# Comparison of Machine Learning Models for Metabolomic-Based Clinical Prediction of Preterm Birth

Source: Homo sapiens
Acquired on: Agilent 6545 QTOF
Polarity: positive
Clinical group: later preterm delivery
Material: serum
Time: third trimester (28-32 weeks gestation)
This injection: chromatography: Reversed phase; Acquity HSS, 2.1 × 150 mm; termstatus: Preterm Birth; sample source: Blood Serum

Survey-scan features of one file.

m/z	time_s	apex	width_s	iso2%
416.749	288	5.7e2	10	-
846.988	288	5.2e2	14	-
573.223	288	4.7e2	2	-
886.010	288	8.8e2	10	-
345.150	288	7.7e2	4	-
273.159	288	6.7e2	4	-
840.484	288	6.1e2	11	-
830.978	288	1.1e3	10	-
666.270	288	8.7e2	4	-
642.869	288	7.7e2	13	-
655.278	288	7.7e2	3	-
449.837	288	5.7e2	2	-
183.033	288	5.5e2	3	-
945.565	289	1.4e3	16	-
917.527	289	6.6e2	15	-
893.517	289	6.0e2	24	-
211.142	289	4.7e2	2	-
161.057	289	1.7e3	3	-
306.205	289	1.3e3	3	-
538.808	289	1.3e3	17	-
127.074	289	9.1e2	7	-
698.404	289	8.5e2	13	-
951.050	289	8.0e2	11	-
685.101	289	6.4e2	4	-
837.482	289	6.3e2	17	-
845.489	289	6.2e2	22	-
864.407	289	6.1e2	3	-
112.533	289	5.4e2	5	-
781.949	289	4.8e2	18	-
788.465	289	1.4e3	16	-
197.078	289	1.2e3	4	-
483.274	289	1.0e3	15	-
215.125	289	8.2e2	5	-
726.414	289	6.6e2	13	-
189.050	289	6.2e2	4	-
655.779	289	6.1e2	3	-
260.138	289	5.7e2	3	-
249.109	290	2.3e3	5	-
318.163	290	9.5e2	3	-
580.345	290	9.1e2	8	-
246.148	290	5.2e2	3	-
421.239	290	2.9e3	5	-
227.175	290	2.1e3	3	-
613.337	290	9.5e2	3	-
516.826	290	7.8e2	13	-
257.099	290	6.6e2	5	-
698.904	290	6.3e2	9	-
676.668	290	6.1e2	4	-
123.080	290	1.2e3	7	-
887.013	290	6.6e2	12	-
151.075	290	5.3e2	2	-
95.085	291	1.0e3	4	-
789.464	291	9.1e2	16	-
942.546	291	7.0e2	14	-
455.261	291	6.3e2	3	-
224.126	291	4.9e2	3	-
957.572	291	1.9e3	18	-
191.067	291	1.5e3	5	-
203.066	291	6.6e2	5	-
950.046	291	4.9e2	14	-
297.179	291	1.9e3	3	-
247.054	291	1.6e3	5	-
157.085	291	1.5e3	5	-
212.125	291	1.1e3	9	-
951.551	291	5.5e2	13	-
594.343	292	1.6e3	17	-
172.133	292	1.4e3	8	-
317.155	292	1.2e3	9	-
941.544	292	1.1e3	14	-
273.130	292	8.3e2	5	-
141.536	292	5.7e2	5	-
124.533	292	5.2e2	3	-
263.124	292	4.9e2	5	-
98.975	292	6.4e2	3	-
472.283	292	6.4e2	17	-
137.059	292	6.2e2	3	-
201.111	292	6.1e2	6	-
200.059	292	5.4e2	3	-
231.122	292	5.1e2	5	-
809.471	292	7.5e2	13	-
972.560	292	6.4e2	17	-
572.359	292	5.9e2	16	-
998.081	292	5.1e2	14	-
902.523	292	5.1e2	17	-
372.224	293	1.2e3	3	-
950.548	293	9.0e2	12	-
98.044	293	8.3e2	4	-
753.937	293	6.2e2	12	-
483.776	293	5.9e2	14	-
271.059	293	5.0e2	2	-
461.292	293	1.0e3	12	-
109.101	293	7.1e2	10	-
997.078	293	6.7e2	12	-
583.350	293	5.6e2	15	-
140.107	293	6.4e2	4	-
143.070	293	4.9e2	3	-
601.350	293	4.8e2	16	-
539.311	294	1.1e3	14	-
900.529	294	7.1e2	21	-
948.550	294	5.5e2	14	-
352.164	294	1.0e3	4	-
182.087	294	6.1e2	10	-
162.089	294	5.7e2	4	-
627.893	294	4.8e2	16	-
949.548	294	6.3e2	21	-
543.313	294	5.1e2	20	-
315.135	294	4.8e2	6	-
527.817	295	5.7e2	11	-
809.972	295	5.2e2	14	-
517.327	295	4.9e2	14	-
749.447	295	4.7e2	25	-
283.717	295	1.6e3	3	-
483.288	295	1.1e3	3	-
703.413	295	8.5e2	9	-
167.106	295	7.8e2	6	-
309.129	295	6.3e2	4	-
673.385	295	4.9e2	3	-
713.410	295	4.8e2	27	-
566.425	296	2.2e3	3	-
268.151	296	1.5e3	4	-
865.004	296	5.5e2	13	-
649.876	296	1.6e3	14	-
899.532	296	9.2e2	16	-
297.093	296	6.4e2	3	-
265.140	296	5.9e2	7	-
182.190	296	5.6e2	3	-
199.094	296	1.9e3	3	-
340.176	296	9.2e2	3	-
486.189	296	7.6e2	3	-
657.372	296	5.3e2	2	-
971.371	296	4.7e2	3	-
327.140	297	1.5e3	11	-
594.844	297	9.0e2	16	-
217.154	297	7.5e2	7	-
920.538	297	7.2e2	11	-
949.053	297	5.9e2	12	-
572.860	297	4.7e2	15	-
650.380	297	1.3e3	15	-
178.086	297	8.0e2	4	-
712.418	297	6.1e2	14	-
435.218	298	6.6e2	6	-
238.143	298	5.3e2	4	-
169.086	298	1.7e3	4	-
109.064	298	1.6e3	4	-
140.596	298	5.0e2	3	-
279.181	299	3.3e3	3	-
140.094	299	2.5e3	3	-
465.265	299	1.7e3	6	-
124.533	299	6.6e2	4	-
121.089	299	6.4e2	3	-
213.146	299	1.0e3	3	-
211.131	299	5.3e2	19	-
705.412	299	1.6e3	15	-
179.064	300	2.1e3	4	-
196.094	300	8.7e2	5	-
281.098	300	1.8e3	5	-
705.912	300	1.3e3	14	-
636.371	300	6.3e2	22	-
207.098	301	2.4e3	5	-
231.122	301	1.4e3	3	-
814.480	301	6.5e2	14	-
976.572	301	5.4e2	13	-
921.039	301	5.3e2	14	-
760.944	301	1.4e3	13	-
767.951	301	5.5e2	14	-
204.103	301	5.1e2	5	-
816.479	301	1.8e3	13	-
175.073	301	1.4e3	4	-
164.557	301	8.1e2	3	-
372.224	301	7.8e2	3	-
823.485	301	6.8e2	17	-
858.504	301	5.2e2	27	-
362.189	302	1.1e3	4	-
213.110	302	1.0e3	5	-
656.884	302	5.3e2	18	-
768.453	302	5.1e2	21	-
872.013	302	1.3e3	13	-
817.481	303	1.0e3	14	-
153.090	303	1.6e3	10	-
183.101	303	6.3e2	6	-
747.438	303	5.3e2	19	-
802.478	303	5.2e2	23	-
188.128	303	5.1e2	3	-
226.112	303	5.0e2	6	-
181.083	303	2.0e3	4	-
114.091	303	1.5e3	4	-
171.101	303	8.2e2	5	-
125.541	303	6.8e2	5	-
155.070	303	4.8e2	4	-
879.019	303	4.7e2	15	-
361.182	304	1.2e3	8	-
691.412	304	7.0e2	20	-
95.086	304	4.7e2	6	-
935.547	304	4.7e2	26	-
272.154	304	1.2e3	5	-
392.232	304	9.7e2	8	-
219.098	304	1.9e3	3	-
872.514	304	1.6e3	14	-
927.547	305	1.3e3	15	-
873.015	305	8.2e2	14	-
984.580	305	5.2e2	19	-
199.094	305	3.3e3	3	-
401.176	305	2.4e3	3	-
879.520	305	6.1e2	17	-
244.107	305	5.5e2	3	-
104.044	306	1.3e3	6	-
509.291	306	9.5e2	6	-
317.156	306	6.5e2	4	-
313.124	306	4.8e2	3	-
177.088	306	2.7e3	3	-
335.136	306	2.2e3	5	-
150.089	306	1.6e3	6	-
928.048	306	1.4e3	13	-
212.059	306	1.2e3	6	-
983.080	306	9.2e2	13	-
145.070	306	1.6e3	5	-
159.536	306	1.5e3	3	-
139.022	306	1.3e3	3	-
251.184	307	2.9e3	7	-
221.078	307	6.7e2	9	-
213.146	307	1.5e3	4	-
240.093	307	1.3e3	4	-
384.204	307	6.5e2	3	-
124.557	307	2.3e3	6	-
934.551	307	5.7e2	16	-
287.145	308	1.3e3	18	-
125.059	308	5.0e2	7	-
340.258	308	9.1e2	3	-
125.096	308	7.4e2	3	-
232.985	309	3.2e3	7	-
679.509	309	5.5e2	3	-
226.968	309	4.8e2	6	-
483.293	309	7.6e2	4	-
594.360	310	6.7e2	3	-
267.994	310	1.1e3	7	-
167.070	310	5.5e2	4	-
990.587	310	5.9e2	18	-
165.089	310	5.2e2	6	-
157.133	311	1.6e3	3	-
237.156	311	1.0e3	3	-
247.093	311	1.2e3	4	-
163.549	311	7.7e2	3	-
256.164	311	6.4e2	3	-
313.125	312	2.1e3	4	-
405.207	312	1.0e3	8	-
406.214	312	6.7e2	4	-
143.035	312	5.3e2	3	-
240.120	312	3.3e3	4	-
249.109	312	1.7e3	6	-
131.085	312	9.2e2	3	-
553.317	312	5.6e2	5	-
224.125	312	1.1e3	4	-
885.521	312	4.7e2	17	-
164.104	313	2.8e3	3	-
267.155	313	1.8e3	4	-
213.110	313	6.6e2	4	-
210.111	313	5.7e2	3	-
222.111	313	5.1e2	5	-
263.124	314	1.7e3	4	-
959.567	314	4.7e2	12	-
167.106	314	8.1e2	4	-
172.073	314	5.3e2	3	-
194.117	314	1.1e3	4	-
208.130	314	8.8e2	6	-
107.512	314	6.4e2	4	-
291.111	315	3.0e3	10	-
317.192	315	2.8e3	9	-
135.044	315	1.1e3	3	-
312.142	315	6.8e2	5	-
131.107	315	4.7e2	8	-
217.106	315	2.1e3	3	-
173.080	315	6.4e2	4	-
996.588	315	5.0e2	15	-
245.115	315	4.7e2	4	-
207.158	315	2.1e3	11	-
455.186	315	4.8e2	2	-
728.748	316	9.0e2	3	-
731.757	316	8.9e2	4	-
135.080	316	7.6e2	4	-
491.489	316	5.1e2	3	-
255.120	316	2.6e3	7	-
130.123	316	2.5e3	3	-
266.174	316	6.2e2	3	-
123.057	316	2.1e3	9	-
329.119	316	5.5e2	3	-
283.114	317	2.6e3	4	-
729.250	317	6.1e2	4	-
732.257	317	5.9e2	4	-
386.240	317	8.7e2	4	-
814.575	317	1.9e3	3	-
497.307	317	6.3e2	10	-
396.800	317	5.1e2	2	-
321.130	318	2.3e3	7	-
295.150	318	2.3e3	11	-
227.089	318	2.5e3	4	-
383.202	318	1.2e3	5	-
223.072	318	1.1e3	7	-
210.146	318	4.7e2	3	-
353.119	319	6.4e2	4	-
225.145	319	5.5e2	7	-
177.050	319	4.7e2	5	-
340.258	319	2.0e3	3	-
679.509	319	9.0e2	3	-
389.179	319	7.8e2	7	-
351.249	319	7.4e2	4	-
327.140	320	1.9e3	4	-
450.240	320	5.0e2	4	-
479.281	321	3.0e3	7	-
265.103	321	1.1e3	8	-
449.233	321	8.0e2	8	-
149.045	321	5.1e2	4	-
223.093	321	3.1e3	8	-
231.023	321	1.3e3	3	-
186.148	321	7.2e2	4	-
245.114	322	1.4e3	5	-
197.078	322	1.3e3	3	-
293.135	322	1.3e3	9	-
153.090	323	1.7e3	11	-
163.073	323	4.8e2	2	-
96.022	323	4.8e2	10	-
243.119	323	1.6e3	4	-
112.084	323	9.2e2	9	-
385.158	323	5.7e2	8	-
447.218	324	5.3e2	3	-
218.211	324	3.0e3	3	-
209.048	324	1.9e3	9	-
125.096	324	9.2e2	12	-
331.171	324	6.3e2	12	-
208.064	324	6.1e2	9	-
277.140	325	1.0e3	5	-
250.074	325	5.9e2	7	-
241.140	325	4.8e2	7	-
167.038	325	1.0e3	9	-
171.101	325	1.3e3	13	-
197.116	326	1.5e3	3	-
638.723	326	2.1e3	3	-
125.541	326	1.8e3	12	-
213.120	326	7.9e2	4	-
524.310	326	5.7e2	7	-
619.750	326	2.0e3	3	-
369.150	327	2.1e3	3	-
630.740	327	9.9e2	4	-
308.145	327	6.4e2	4	-
523.307	327	1.8e3	7	-
233.114	327	6.9e2	5	-
493.260	327	5.9e2	8	-
183.101	327	5.2e2	6	-
247.088	327	1.1e3	3	-
145.017	327	4.7e2	2	-
163.133	328	3.1e3	4	-
101.043	328	6.3e2	3	-
107.069	328	6.9e2	3	-
221.077	328	2.0e3	4	-
283.114	329	1.2e3	5	-
608.375	329	4.9e2	8	-
359.008	329	1.2e3	4	-
312.177	330	8.4e2	3	-
109.064	330	5.9e2	5	-
241.203	330	5.4e2	5	-
123.080	330	2.5e3	4	-
279.119	330	1.5e3	10	-
213.049	330	1.3e3	3	-
391.033	330	5.0e2	4	-
124.533	330	6.8e2	3	-
273.168	331	2.3e3	3	-
309.166	331	1.5e3	8	-
139.006	331	8.6e2	4	-
180.033	331	6.3e2	3	-
268.085	331	5.9e2	4	-
227.059	331	2.0e3	3	-
208.085	331	6.6e2	2	-
327.140	331	5.3e2	4	-
309.130	332	3.0e3	4	-
233.075	332	1.7e3	4	-
165.067	332	5.8e2	3	-
134.546	332	2.1e3	4	-
567.333	332	1.2e3	7	-
375.197	332	6.7e2	10	-
215.127	332	8.6e2	5	-
247.093	332	6.6e2	6	-
497.307	333	5.2e2	5	-
345.187	333	8.6e2	11	-
277.102	333	7.5e2	4	-
156.560	333	6.6e2	4	-
233.137	333	5.6e2	4	-
453.184	334	6.6e2	4	-
259.141	334	1.0e3	6	-
235.153	335	6.7e2	6	-
198.148	335	6.7e2	4	-
176.104	335	5.4e2	3	-
241.104	335	1.8e3	4	-
283.151	335	1.8e3	4	-
208.034	335	1.1e3	4	-
217.989	335	7.0e2	3	-
253.038	335	4.8e2	2	-
202.017	336	2.2e3	3	-
329.156	336	1.8e3	11	-
206.114	336	1.0e3	3	-
565.194	336	7.8e2	4	-
262.986	336	5.7e2	4	-
